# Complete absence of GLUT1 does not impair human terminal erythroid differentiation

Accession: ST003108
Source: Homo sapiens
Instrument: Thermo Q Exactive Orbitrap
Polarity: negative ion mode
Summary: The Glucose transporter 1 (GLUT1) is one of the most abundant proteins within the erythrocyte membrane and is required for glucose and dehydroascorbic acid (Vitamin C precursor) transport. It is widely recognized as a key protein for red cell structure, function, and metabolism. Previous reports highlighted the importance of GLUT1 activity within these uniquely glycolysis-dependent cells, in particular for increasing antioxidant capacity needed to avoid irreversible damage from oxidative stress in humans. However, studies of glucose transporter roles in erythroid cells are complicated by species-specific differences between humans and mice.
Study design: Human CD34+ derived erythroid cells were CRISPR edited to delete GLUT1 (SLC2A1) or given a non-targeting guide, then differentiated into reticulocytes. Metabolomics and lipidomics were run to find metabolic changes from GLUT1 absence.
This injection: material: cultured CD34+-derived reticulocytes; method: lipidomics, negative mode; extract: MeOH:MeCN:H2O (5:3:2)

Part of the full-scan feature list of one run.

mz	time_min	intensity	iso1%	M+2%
200.082	0.06	8.9e3	-	-
152.910	0.06	8.3e3	-	-
194.129	0.06	8.1e3	-	-
192.102	0.07	9.7e3	-	-
282.146	0.07	9.3e3	-	-
146.035	0.07	9.1e3	-	-
200.093	0.07	8.6e3	-	-
213.113	0.08	1.1e4	-	-
156.077	0.08	9.2e3	-	-
243.824	0.08	1.0e4	-	-
1158.167	0.08	8.5e3	-	-
201.149	0.09	8.1e3	-	-
229.119	0.10	9.1e3	-	-
237.916	0.10	9.0e3	-	-
132.065	0.10	8.2e3	-	-
258.136	0.11	1.0e4	-	-
310.177	0.11	9.7e3	-	-
204.124	0.11	8.0e3	-	-
187.087	0.11	7.8e3	-	-
244.120	0.12	1.1e4	-	-
249.149	0.12	1.0e4	-	-
287.994	0.12	1.0e4	-	-
295.228	0.12	1.4e4	-	-
190.859	0.12	1.0e4	-	-
262.819	0.12	9.9e3	-	-
253.156	0.13	1.1e4	-	-
221.082	0.13	9.5e3	-	-
178.087	0.13	9.4e3	-	-
251.115	0.13	9.0e3	-	-
160.885	0.13	8.3e3	-	-
160.097	0.14	1.1e4	-	-
159.055	0.14	1.0e4	-	-
237.974	0.14	1.0e4	-	-
211.919	0.14	9.7e3	-	-
1029.157	0.14	8.9e3	-	-
163.050	0.14	8.2e3	-	-
255.219	0.14	7.7e3	-	-
235.145	0.14	9.9e3	-	-
277.168	0.14	8.2e3	-	-
1115.214	0.15	1.3e4	-	-
